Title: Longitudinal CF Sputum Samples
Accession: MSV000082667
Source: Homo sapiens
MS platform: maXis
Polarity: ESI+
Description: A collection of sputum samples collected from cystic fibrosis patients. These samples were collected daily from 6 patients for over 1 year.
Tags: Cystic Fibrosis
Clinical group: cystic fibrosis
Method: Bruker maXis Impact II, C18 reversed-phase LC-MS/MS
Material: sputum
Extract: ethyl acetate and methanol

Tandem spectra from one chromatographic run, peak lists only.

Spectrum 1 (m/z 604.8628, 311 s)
very strong [> 60 %]	229.1535
medium [5–25 %]	86.1014; 202.0804; 228.1300; 229.1172; 230.1555; 313.2298; 342.2368; 357.1783; 370.2500; 398.2393; 507.5188; 511.3256; 594.5994

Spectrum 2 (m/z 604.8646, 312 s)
very strong [> 60 %]	229.1537
medium [5–25 %]	156.0749; 171.1136; 228.1329; 306.1376; 342.2391; 345.1887; 358.1695; 398.2407; 441.2224; 442.2607; 454.2722; 471.2656; 483.3342

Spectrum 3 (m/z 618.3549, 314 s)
very strong [> 60 %]	132.1057; 231.1700
strong [25–60 %]	86.0989; 120.0857; 185.1662; 213.1608; 232.1715; 234.1229; 262.1230; 344.2502; 390.1787; 503.2786; 503.7731; 519.2236

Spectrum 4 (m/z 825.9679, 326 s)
very strong [> 60 %]	825.9595
strong [25–60 %]	434.2404; 547.3265; 646.3937
medium [5–25 %]	242.1923; 306.1488; 390.1736; 435.2523; 519.2095; 548.3323; 647.3928; 739.4149; 759.4794; 779.3723

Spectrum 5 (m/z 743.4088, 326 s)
very strong [> 60 %]	743.4094
strong [25–60 %]	739.1526
medium [5–25 %]	103.0667; 120.0785; 199.1912; 218.1617; 353.2668; 586.2539; 597.8900; 605.6088; 617.1577; 666.7031; 688.8035; 734.7432

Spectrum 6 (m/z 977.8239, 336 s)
very strong [> 60 %]	230.1124
medium [5–25 %]	87.1003; 143.1174; 231.1111; 295.1779; 705.3087; 841.4708; 841.8682; 845.7220; 868.2448; 921.9993; 950.5231; 965.9456; 975.1093

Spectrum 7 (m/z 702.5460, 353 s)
very strong [> 60 %]	184.0755
strong [25–60 %]	339.2868
medium [5–25 %]	129.1082; 184.1377; 217.1229; 340.2847; 364.2555; 461.1470; 469.8312; 470.9326; 561.5209; 563.5372; 573.7773; 699.3902

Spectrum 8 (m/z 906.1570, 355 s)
very strong [> 60 %]	229.1551; 906.1545
strong [25–60 %]	242.1464
medium [5–25 %]	143.1219; 171.1124; 368.1959; 386.2100; 463.2577; 499.2894; 600.3450; 849.7864; 901.1506; 903.4890; 904.5055

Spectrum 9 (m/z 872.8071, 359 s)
very strong [> 60 %]	343.1939
strong [25–60 %]	187.1432; 306.1496; 462.2465; 722.4031; 789.7588; 790.1036; 790.4361; 833.7808; 834.1113; 872.8066
medium [5–25 %]	215.1419; 462.3402; 774.9221

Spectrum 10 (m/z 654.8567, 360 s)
very strong [> 60 %]	187.1449; 437.1931
strong [25–60 %]	120.0856; 215.1395; 276.1339; 343.1922; 462.2437; 575.3389; 601.8382
medium [5–25 %]	101.0763; 121.0908; 247.1447; 362.2061; 576.3357

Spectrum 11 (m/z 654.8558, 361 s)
very strong [> 60 %]	120.0850; 187.1467; 437.1955
strong [25–60 %]	101.0749; 165.1044; 215.1389; 343.2018; 452.2466; 575.3364; 576.3519
medium [5–25 %]	276.1397; 447.1817; 462.2436; 560.2688

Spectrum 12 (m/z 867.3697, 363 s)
very strong [> 60 %]	453.1654
medium [5–25 %]	454.1686; 455.1660
weak [≤ 5 %]	605.5367

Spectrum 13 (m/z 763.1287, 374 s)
very strong [> 60 %]	184.0749; 187.1455; 215.1389; 343.1963
strong [25–60 %]	705.0834; 705.5891; 760.5855
medium [5–25 %]	101.0739; 120.0865; 188.1465; 216.1431; 242.1416; 761.5977; 763.1318

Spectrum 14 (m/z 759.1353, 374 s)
very strong [> 60 %]	184.0737; 215.1396
strong [25–60 %]	136.0769; 187.1460; 283.1269; 343.1910
medium [5–25 %]	101.0744; 102.0581; 120.0676; 216.1137; 242.1532; 344.1927; 695.6027; 700.8532

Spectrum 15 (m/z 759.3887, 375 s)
very strong [> 60 %]	184.0740
strong [25–60 %]	136.0775; 187.1467; 215.1372; 283.1291; 343.1942
medium [5–25 %]	337.0982; 344.2066; 443.2401; 575.4944; 602.8050; 705.0912; 705.3575; 757.5475

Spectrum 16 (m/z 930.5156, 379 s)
very strong [> 60 %]	358.1707
medium [5–25 %]	212.1006; 261.1190; 283.1156; 341.1458; 342.1476; 359.1750; 385.7180; 471.2511; 576.1356; 737.6757; 803.9097; 820.4973; 927.0093

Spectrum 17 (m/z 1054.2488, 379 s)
very strong [> 60 %]	358.1709
medium [5–25 %]	359.1750; 471.2532; 1054.2399
weak [≤ 5 %]	147.0726; 359.2127; 628.5478; 693.0369; 785.3789; 785.8645; 864.6687; 924.1837; 935.9998; 1034.5785

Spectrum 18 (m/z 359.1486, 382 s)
very strong [> 60 %]	105.0380; 149.0615
medium [5–25 %]	93.0733; 106.0412; 131.0946; 150.0670; 337.2040
weak [≤ 5 %]	96.0842; 121.1022; 149.0248; 255.2806; 265.2115; 319.1663; 341.2488

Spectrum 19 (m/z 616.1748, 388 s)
very strong [> 60 %]	616.1764
strong [25–60 %]	264.2669; 557.1559
medium [5–25 %]	81.0367; 127.0735; 132.0825; 138.0606; 157.0745; 188.0967; 311.9808; 315.1299; 393.2419; 555.1661; 557.2498

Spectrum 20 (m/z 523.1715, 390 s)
very strong [> 60 %]	184.0743
strong [25–60 %]	523.1686
medium [5–25 %]	104.1106; 125.0016; 185.0741; 263.1587; 275.1446; 341.3068; 425.7277; 457.1737; 503.1602; 504.3277; 520.3361; 521.3406

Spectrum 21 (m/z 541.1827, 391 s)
very strong [> 60 %]	184.0726; 523.1695
strong [25–60 %]	275.1424; 293.1519
medium [5–25 %]	104.1150; 185.0625; 221.0946; 265.1544; 313.1569; 343.1894; 351.1757; 475.1858; 524.1775; 541.1843

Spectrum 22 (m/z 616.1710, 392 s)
very strong [> 60 %]	616.1707
medium [5–25 %]	126.0567; 139.0785; 253.1526; 264.2648; 353.1536; 369.1886; 474.1980; 504.5240; 520.5116; 557.1685; 557.2365; 558.1625; 614.1685

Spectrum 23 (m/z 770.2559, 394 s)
very strong [> 60 %]	184.0726
strong [25–60 %]	293.1536; 295.1473; 359.1646; 481.1783; 768.5838
medium [5–25 %]	235.1124; 313.1570; 331.1786; 333.1650; 523.1732; 525.1683; 631.5622; 697.2385

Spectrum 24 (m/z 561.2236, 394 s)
very strong [> 60 %]	275.1412; 293.1528
strong [25–60 %]	121.0676; 179.0879; 205.0670; 265.1576; 276.1493; 295.1492; 296.1532; 313.1592
medium [5–25 %]	107.0892; 147.0824; 260.1211; 266.1632

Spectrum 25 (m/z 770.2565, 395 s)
very strong [> 60 %]	184.0759
medium [5–25 %]	184.1234; 267.0783; 267.1223; 269.1075; 296.1546; 300.3082; 389.2992; 507.7348; 508.7759; 554.2874; 627.5341; 629.5616; 768.5821

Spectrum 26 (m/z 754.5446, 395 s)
very strong [> 60 %]	754.5419
strong [25–60 %]	382.2672
medium [5–25 %]	87.0607; 147.1143; 184.0738; 260.2007; 268.2253; 363.2880; 383.2774; 467.3564; 495.3502; 496.3529
weak [≤ 5 %]	251.1270; 282.2784

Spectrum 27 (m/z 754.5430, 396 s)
very strong [> 60 %]	754.5438
strong [25–60 %]	382.2702
medium [5–25 %]	129.1035; 184.0730; 260.1943; 268.2252; 373.2844; 383.2753; 467.3563; 495.3552; 496.3615
weak [≤ 5 %]	86.1024; 363.2837; 713.9423

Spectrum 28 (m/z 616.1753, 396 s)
very strong [> 60 %]	616.1746
strong [25–60 %]	557.1583
medium [5–25 %]	138.0555; 264.2636; 265.2720; 282.2759; 558.1691; 614.1641
weak [≤ 5 %]	204.0928; 295.1537; 323.9141; 520.5176; 555.1768; 559.1827

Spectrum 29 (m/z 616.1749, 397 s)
very strong [> 60 %]	616.1758
strong [25–60 %]	557.1619
medium [5–25 %]	138.0555; 264.2646; 282.2785; 339.2848; 558.1719; 614.1711
weak [≤ 5 %]	129.0985; 340.2987; 373.1249; 533.2399; 555.1536; 559.1747

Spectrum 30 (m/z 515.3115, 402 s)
very strong [> 60 %]	459.2469
strong [25–60 %]	104.1105
medium [5–25 %]	146.9837; 313.2722; 460.2519; 478.3275; 485.7695; 515.3120
weak [≤ 5 %]	240.0946; 479.3292; 486.2801

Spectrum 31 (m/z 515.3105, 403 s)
very strong [> 60 %]	459.2463
strong [25–60 %]	104.1101
medium [5–25 %]	146.9851; 240.1009; 313.2678; 313.3004; 340.2891; 355.0956; 460.2466; 515.3045
weak [≤ 5 %]	215.0983; 309.1344; 415.2157; 475.2114

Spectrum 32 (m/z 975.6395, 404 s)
very strong [> 60 %]	496.3390
medium [5–25 %]	497.3454; 630.6162; 631.6100
weak [≤ 5 %]	184.0762; 209.1156; 264.2612; 339.2905; 498.3398; 518.3192; 782.2908; 863.4291; 953.1929; 972.2191

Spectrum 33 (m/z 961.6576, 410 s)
very strong [> 60 %]	480.3059; 482.3590
strong [25–60 %]	339.2890; 522.3544
medium [5–25 %]	104.1114; 340.2879; 462.2987; 463.3033; 481.3107; 483.3603; 484.3805; 504.3417; 523.3581; 524.2696

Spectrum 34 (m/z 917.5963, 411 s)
very strong [> 60 %]	438.2951; 480.3055; 482.3581
strong [25–60 %]	339.2870; 483.3613
medium [5–25 %]	340.2936; 419.2538; 439.2990; 462.2953; 481.3104; 482.2569
weak [≤ 5 %]	198.0479; 420.2737; 504.3363

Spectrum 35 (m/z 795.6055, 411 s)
very strong [> 60 %]	184.0749
medium [5–25 %]	438.2971; 605.5483; 606.5531; 607.5594
weak [≤ 5 %]	104.1078; 185.0716; 266.2851; 409.0855; 520.4067; 583.8126; 608.5526; 608.5939; 759.7133

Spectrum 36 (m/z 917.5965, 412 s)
very strong [> 60 %]	480.3059; 480.3388; 482.3619
strong [25–60 %]	339.2866; 438.2980; 462.2980; 481.3072; 482.2610
medium [5–25 %]	308.2920; 439.2957; 481.3539; 483.3612; 484.3652; 544.3329

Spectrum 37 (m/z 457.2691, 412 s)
very strong [> 60 %]	417.2359
medium [5–25 %]	176.9934; 266.2821; 364.9660; 399.2261; 433.2096; 451.2059
weak [≤ 5 %]	208.0411; 217.0841; 246.9878; 252.9177; 283.1107; 378.3278; 420.2183

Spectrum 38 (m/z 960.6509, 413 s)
very strong [> 60 %]	522.3539
strong [25–60 %]	523.3563
medium [5–25 %]	104.1144; 184.0739; 438.2920; 480.3398; 482.3647; 544.3366
weak [≤ 5 %]	159.0919; 481.3064; 481.3447; 502.3260; 504.3358; 524.3645

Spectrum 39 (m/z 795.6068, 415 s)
very strong [> 60 %]	184.0738
medium [5–25 %]	605.5489; 606.5497; 607.5591
weak [≤ 5 %]	120.0850; 185.0828; 267.2689; 340.2992; 452.0930; 603.5237; 608.5638; 655.5795; 656.5753; 795.6075

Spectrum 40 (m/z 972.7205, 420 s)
very strong [> 60 %]	508.3749
strong [25–60 %]	509.3753
medium [5–25 %]	264.2649; 464.3080; 465.3149; 506.3241; 508.2711; 510.3580; 630.6166; 631.6172
weak [≤ 5 %]	509.2779; 511.3672; 954.7123; 955.7170

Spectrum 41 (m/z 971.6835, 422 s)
very strong [> 60 %]	508.3766
strong [25–60 %]	264.2743; 464.3132; 510.3530; 630.6172
medium [5–25 %]	104.1081; 265.2723; 465.3178; 506.3211; 506.3621; 508.2766; 509.3748; 511.3537; 612.5971

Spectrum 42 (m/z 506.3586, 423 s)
very strong [> 60 %]	104.1103; 184.0739
strong [25–60 %]	125.0014; 181.0262; 240.1005; 506.3586
medium [5–25 %]	86.1014; 98.9873; 166.0630; 185.0729; 241.1034; 366.3109; 367.2835
weak [≤ 5 %]	255.1190

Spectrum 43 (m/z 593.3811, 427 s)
very strong [> 60 %]	365.1343; 382.2706
strong [25–60 %]	155.1151; 172.0723; 200.1402; 228.1345; 268.2285; 285.1515; 319.1396; 450.3346; 467.3457; 544.3438; 545.3467; 577.1291

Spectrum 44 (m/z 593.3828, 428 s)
very strong [> 60 %]	268.2277; 365.1332
strong [25–60 %]	184.0791; 200.1434; 211.2061; 285.1567; 319.1451; 382.2788; 450.3339; 467.3560; 487.3187; 495.3486; 544.3378; 584.8872

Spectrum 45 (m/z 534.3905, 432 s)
very strong [> 60 %]	104.1102; 184.0735; 534.3860
strong [25–60 %]	86.1003
medium [5–25 %]	124.9996; 155.0126; 192.9510; 268.3191; 316.2032; 329.6805; 413.2725; 473.2381; 490.2605; 531.3404

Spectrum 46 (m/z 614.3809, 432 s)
very strong [> 60 %]	168.0658; 264.2656
strong [25–60 %]	138.0563; 204.0821; 366.1389; 520.4981
medium [5–25 %]	144.0693; 186.0722; 247.2359; 282.2839; 295.1495; 367.1474; 502.5034; 538.2753

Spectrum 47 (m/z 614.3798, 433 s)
very strong [> 60 %]	138.0567; 264.2683; 520.5084
strong [25–60 %]	168.0662; 186.0770; 204.0874
medium [5–25 %]	126.0539; 139.0594; 282.2754; 366.1425; 502.4921; 503.4976; 504.5099; 521.5085

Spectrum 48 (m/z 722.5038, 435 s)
very strong [> 60 %]	184.0743
medium [5–25 %]	86.1002; 133.0895; 247.2037; 248.2071; 335.2520; 361.2755; 363.2840; 720.5573; 722.4976
weak [≤ 5 %]	131.0866; 292.2309; 681.4834; 705.4955

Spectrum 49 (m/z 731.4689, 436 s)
very strong [> 60 %]	184.0735
medium [5–25 %]	185.0799; 339.2837; 340.2940; 382.2680
weak [≤ 5 %]	135.1197; 268.2256; 308.2939; 337.2736; 383.2699; 392.2844; 467.3522; 727.4596; 728.4681

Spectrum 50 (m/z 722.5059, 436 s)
very strong [> 60 %]	184.0729
medium [5–25 %]	133.0870; 175.0989; 247.2034; 361.2710
weak [≤ 5 %]	119.0912; 150.0357; 164.0099; 221.1378; 273.2181; 291.2340; 309.1685; 719.4966; 720.5480

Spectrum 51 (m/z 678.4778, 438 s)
very strong [> 60 %]	184.0757
medium [5–25 %]	86.0981; 131.0722; 133.0863; 177.1168; 185.0746; 192.9822; 247.2101; 291.2304; 380.2404; 455.8579; 495.2502; 551.3257; 663.4503

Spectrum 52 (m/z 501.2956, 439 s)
very strong [> 60 %]	461.2606
medium [5–25 %]	341.3048; 443.2581; 462.2666; 477.2265
weak [≤ 5 %]	120.9680; 195.0042; 255.1259; 361.2699; 381.2977; 459.2326; 495.2462; 496.2414; 501.3024

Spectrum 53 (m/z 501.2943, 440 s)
very strong [> 60 %]	461.2623
medium [5–25 %]	341.3023; 443.2557; 462.2679
weak [≤ 5 %]	120.9666; 145.9972; 176.9933; 209.1202; 308.9431; 333.9799; 444.2624; 461.3377; 477.2305; 495.2362

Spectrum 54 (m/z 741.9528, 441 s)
very strong [> 60 %]	184.0744
medium [5–25 %]	362.2751; 482.3205; 601.5079; 602.5109; 603.5342; 605.5450
weak [≤ 5 %]	185.0757; 308.2895; 421.2699; 424.1662; 483.3382; 501.7414; 524.3815

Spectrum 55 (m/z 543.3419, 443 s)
very strong [> 60 %]	487.2755
strong [25–60 %]	104.1115
medium [5–25 %]	184.0714; 341.3161; 488.2769; 506.3584; 514.3085; 522.5248; 524.3708; 540.2841
weak [≤ 5 %]	319.2413; 443.2475; 501.3007; 523.5272

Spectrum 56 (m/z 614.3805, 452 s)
very strong [> 60 %]	138.0572; 168.0658; 264.2679
strong [25–60 %]	186.0773; 204.0867; 366.1357; 520.5066; 521.5115
medium [5–25 %]	126.0584; 144.0668; 252.2690; 265.2744; 502.4997; 504.5068

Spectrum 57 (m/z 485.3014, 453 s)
very strong [> 60 %]	445.2685
medium [5–25 %]	176.9921; 294.3205; 295.3144; 427.2660; 446.2752; 479.2381
weak [≤ 5 %]	145.9975; 194.9965; 311.3394; 365.3070; 448.2409; 461.2379; 481.2495

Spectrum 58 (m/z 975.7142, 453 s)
very strong [> 60 %]	466.3281; 510.3917
strong [25–60 %]	511.3918
medium [5–25 %]	264.2690; 282.2753; 448.3174; 467.3316; 508.3748; 509.3846; 510.2910; 630.6116; 631.6205; 632.6215; 956.7281

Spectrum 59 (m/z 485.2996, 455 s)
very strong [> 60 %]	445.2669
medium [5–25 %]	141.0937; 163.0685; 176.9922; 195.0009; 223.0951; 269.0829; 270.9410; 341.3035; 424.2032; 427.2541; 446.2774; 462.2342
weak [≤ 5 %]	167.1488

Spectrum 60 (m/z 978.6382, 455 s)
very strong [> 60 %]	466.3289
strong [25–60 %]	510.3929
medium [5–25 %]	210.1176; 337.1269; 340.2853; 467.3260; 508.3615; 509.3857; 510.2977; 612.7545; 614.6265; 631.6067; 798.4821; 961.2877
